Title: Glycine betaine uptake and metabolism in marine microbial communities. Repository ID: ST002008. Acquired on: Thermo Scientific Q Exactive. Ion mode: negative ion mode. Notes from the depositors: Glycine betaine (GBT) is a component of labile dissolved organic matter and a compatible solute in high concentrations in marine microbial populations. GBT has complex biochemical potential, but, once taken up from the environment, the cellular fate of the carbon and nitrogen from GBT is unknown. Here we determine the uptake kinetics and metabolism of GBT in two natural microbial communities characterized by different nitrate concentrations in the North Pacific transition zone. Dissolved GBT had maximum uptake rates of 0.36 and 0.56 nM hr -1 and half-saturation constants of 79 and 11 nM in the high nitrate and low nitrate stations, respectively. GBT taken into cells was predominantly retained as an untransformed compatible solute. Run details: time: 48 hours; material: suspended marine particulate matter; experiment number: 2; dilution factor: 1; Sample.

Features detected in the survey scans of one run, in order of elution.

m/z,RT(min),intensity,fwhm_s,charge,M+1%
184.9374,12.55,1.3e5,9,-,-
147.0291,12.57,3.7e5,21,-,-
124.0507,12.57,2.0e5,8,-,-
192.9977,12.57,1.4e5,10,-,-
60.9785,12.58,2.5e5,23,-,-
145.0135,12.58,2.4e5,12,-,-
133.0399,12.60,1.5e5,6,-,-
184.0069,12.60,1.4e5,39,-,-
163.0619,12.62,6.2e5,12,-,-
92.0243,12.62,5.6e5,10,-,-
122.0350,12.62,4.8e5,11,-,-
82.0287,12.62,4.3e5,10,-,-
66.0086,12.62,4.2e5,8,-,-
81.0447,12.62,3.7e5,10,-,-
110.0349,12.62,3.2e5,15,-,-
65.9973,12.62,3.1e5,8,-,-
162.0667,12.62,2.8e5,14,-,-
107.0241,12.62,2.8e5,13,-,-
138.0664,12.62,2.8e5,9,-,-
111.0554,12.62,2.7e5,6,-,-
95.0240,12.62,2.6e5,8,-,-
108.0193,12.62,2.2e5,7,-,-
149.0461,12.62,2.0e5,8,-,-
125.0348,12.62,1.6e5,8,-,-
134.0715,12.62,1.5e5,8,-,-
184.0625,12.62,1.3e5,7,-,-
238.9490,12.62,1.3e5,10,-,-
187.0620,12.62,1.2e5,8,-,-
166.0614,12.62,1.2e5,6,-,-
206.9523,12.62,1.1e5,7,-,-
136.0507,12.63,5.3e5,8,-,-
121.0510,12.63,5.2e5,6,-,-
105.0448,12.63,4.7e5,11,-,-
123.0555,12.63,4.4e5,7,-,-
150.0665,12.63,4.2e5,12,-,-
134.0351,12.63,4.1e5,11,-,-
186.0782,12.63,3.8e5,8,-,-
147.0669,12.63,2.7e5,6,-,-
74.0236,12.63,1.9e5,29,-,-
173.0463,12.63,1.8e5,6,-,-
121.0397,12.63,1.7e5,8,-,-
97.0397,12.63,1.4e5,14,-,-
131.0355,12.65,5.7e5,8,-,-
130.0401,12.65,5.2e5,6,-,-
120.0557,12.65,4.8e5,13,-,-
118.0401,12.65,4.8e5,7,-,-
171.0670,12.65,4.5e5,7,-,-
157.0512,12.65,4.3e5,13,-,-
159.0669,12.65,4.0e5,11,-,-
133.0511,12.65,3.5e5,12,-,-
93.0083,12.65,2.9e5,8,-,-
90.0087,12.65,2.6e5,7,-,-
172.0624,12.65,2.4e5,8,-,-
144.0559,12.65,2.4e5,13,-,-
173.0826,12.65,2.3e5,5,-,-
216.0890,12.65,2.0e5,8,-,-
183.0670,12.65,1.9e5,7,-,-
198.0783,12.65,1.9e5,8,-,-
119.0242,12.65,1.6e5,9,-,-
96.0557,12.65,1.5e5,8,-,-
137.0349,12.65,1.4e5,8,-,-
135.0555,12.65,1.1e5,5,-,-
80.0106,12.66,1.9e5,32,-,-
306.0502,12.68,2.0e5,10,-,-
375.1319,12.71,4.2e5,11,-,-
60.9565,12.71,3.2e5,13,-,-
101.0234,12.71,2.4e5,26,-,-
60.9734,12.71,1.9e5,18,-,-
75.9935,12.71,1.1e5,14,-,-
352.1466,12.73,5.7e5,11,-,-
341.1096,12.73,2.9e5,13,-,-
416.1457,12.73,2.4e5,9,-,-
415.1114,12.73,1.5e5,9,-,-
375.1195,12.73,1.3e5,13,-,-
129.0548,12.75,1.2e5,18,-,-
92.0495,12.76,1.4e5,10,-,-
391.0973,12.76,1.1e5,11,-,-
61.0047,12.78,2.2e5,12,-,-
171.1385,12.78,1.3e5,12,-,-
256.2366,12.78,1.1e5,6,-,-
190.9181,12.78,8.2e4,6,-,-
61.0271,12.81,3.5e5,52,-,-
323.0290,12.81,1.6e5,9,-,-
125.8991,12.86,1.1e5,10,-,-
96.0081,12.86,1.0e5,12,-,-
100.0394,12.86,8.9e4,4,-,-
129.0912,12.87,1.3e5,18,-,-
210.0593,12.90,1.6e5,49,-,-
61.0268,12.92,2.7e5,19,-,-
148.9611,12.94,3.9e5,85,-,-
103.0026,12.94,3.3e5,14,-,-
116.9335,12.94,1.2e5,14,-,-
138.0189,12.94,1.1e5,6,-,-
85.0284,12.94,1.1e5,10,-,-
60.9674,12.95,2.7e5,6,-,-
184.9375,12.95,1.3e5,9,-,-
121.0286,12.97,4.6e5,14,-,-
262.9079,12.97,3.1e5,65,-,-
188.9540,12.97,3.0e5,18,-,-
173.0826,12.97,2.4e5,8,-,-
173.0462,12.97,1.8e5,11,-,-
160.0510,12.97,1.8e5,12,-,-
202.0731,12.97,1.0e5,10,-,-
228.9319,12.99,3.3e5,20,-,-
61.0272,12.99,3.3e5,10,-,-
196.9354,12.99,1.2e5,17,-,-
122.9666,13.00,2.1e5,12,-,-
297.8861,13.00,1.8e5,41,-,-
114.0187,13.00,1.4e5,12,-,-
264.9003,13.00,1.3e5,13,-,-
103.9979,13.03,2.9e5,80,-,-
244.9039,13.03,2.4e5,13,-,-
72.0080,13.03,1.2e5,17,-,-
330.8720,13.03,9.8e4,8,-,-
339.9050,13.05,2.0e5,13,-,-
190.9183,13.05,1.3e5,10,-,-
61.0055,13.07,1.9e5,4,-,-
61.0106,13.07,1.6e5,7,-,-
300.8948,13.07,1.5e5,12,-,-
198.0782,13.07,1.4e5,22,-,-
256.2368,13.07,1.2e5,11,-,-
105.9349,13.08,2.7e5,13,-,-
90.0087,13.10,4.5e5,19,-,-
115.0027,13.10,1.8e5,17,-,-
96.0557,13.10,1.4e5,13,-,-
85.0284,13.10,1.3e5,11,-,-
235.9045,13.10,1.2e5,9,-,-
93.0083,13.13,2.3e5,13,-,-
228.0018,13.16,2.1e5,37,-,-
288.8872,13.16,1.2e5,22,-,-
171.1385,13.16,1.2e5,28,-,-
60.9567,13.17,3.1e5,43,-,-
157.0512,13.19,6.1e5,4,-,-
134.0351,13.19,6.0e5,4,-,-
150.0665,13.19,5.7e5,4,-,-
159.0669,13.19,5.7e5,4,-,-
118.0401,13.19,5.5e5,4,-,-
81.0447,13.19,5.0e5,11,-,-
189.0777,13.19,4.6e5,4,-,-
82.0287,13.19,4.6e5,12,-,-
186.0781,13.19,4.4e5,8,-,-
110.0349,13.19,4.4e5,4,-,-
61.0169,13.19,4.1e5,33,-,-
138.0664,13.19,3.9e5,4,-,-
111.0554,13.19,3.9e5,8,-,-
140.9648,13.19,3.8e5,96,-,-
124.0507,13.19,3.4e5,4,-,-
121.0398,13.19,3.3e5,11,-,-
187.0622,13.19,3.3e5,7,-,-
190.0732,13.19,3.2e5,11,-,-
198.0783,13.19,3.1e5,27,-,-
177.0776,13.19,3.1e5,24,-,-
86.0237,13.19,3.0e5,22,-,-
97.0397,13.19,2.9e5,6,-,-
144.0559,13.19,2.4e5,27,-,-
213.0889,13.19,2.0e5,7,-,-
61.0102,13.19,1.9e5,23,-,-
137.0348,13.19,1.9e5,13,-,-
135.0304,13.19,1.7e5,8,-,-
246.9302,13.21,3.7e5,62,-,-
328.8798,13.21,2.2e5,22,-,-
60.9733,13.21,1.9e5,12,-,-
125.8989,13.21,1.2e5,24,-,-
113.0347,13.24,1.4e5,10,-,-
129.0912,13.24,1.2e5,13,-,-
61.0271,13.26,3.2e5,7,-,-
112.9983,13.26,1.6e5,48,-,-
249.9704,13.26,1.4e5,7,-,-
190.9184,13.26,1.2e5,12,-,-
247.9123,13.27,2.3e5,41,-,-
339.8712,13.27,1.7e5,10,-,-
256.9113,13.29,2.6e5,7,-,-
172.9763,13.29,2.1e5,28,-,-
108.0386,13.29,1.3e5,11,-,-
222.9149,13.30,5.2e5,65,-,-
214.0809,13.30,2.0e5,38,-,-
214.9336,13.30,1.9e5,67,-,-
235.9049,13.30,1.4e5,7,-,-
314.8818,13.30,1.3e5,36,-,-
412.8501,13.32,1.6e5,21,-,-
162.9594,13.33,3.3e5,48,-,-
216.0891,13.33,1.3e5,8,-,-
146.0240,13.33,1.1e5,8,-,-
330.8722,13.33,1.1e5,8,-,-
294.9045,13.35,1.1e5,7,-,-
82.0287,13.37,5.1e5,5,-,-
61.9983,13.37,2.4e5,21,-,-
74.0236,13.37,1.6e5,32,-,-
180.9576,13.38,5.2e5,94,-,-
94.9920,13.38,3.6e5,44,-,-
238.9488,13.38,2.5e5,28,-,-
213.0737,13.38,1.4e5,11,-,-
236.9149,13.38,1.4e5,15,-,-
304.9207,13.38,1.2e5,11,-,-
312.9025,13.40,1.9e5,20,-,-
289.8976,13.40,1.7e5,16,-,-
322.8629,13.40,1.3e5,21,-,-
88.0029,13.40,1.1e5,16,-,-
60.9567,13.41,3.9e5,23,-,-
188.9390,13.41,2.5e5,32,-,-
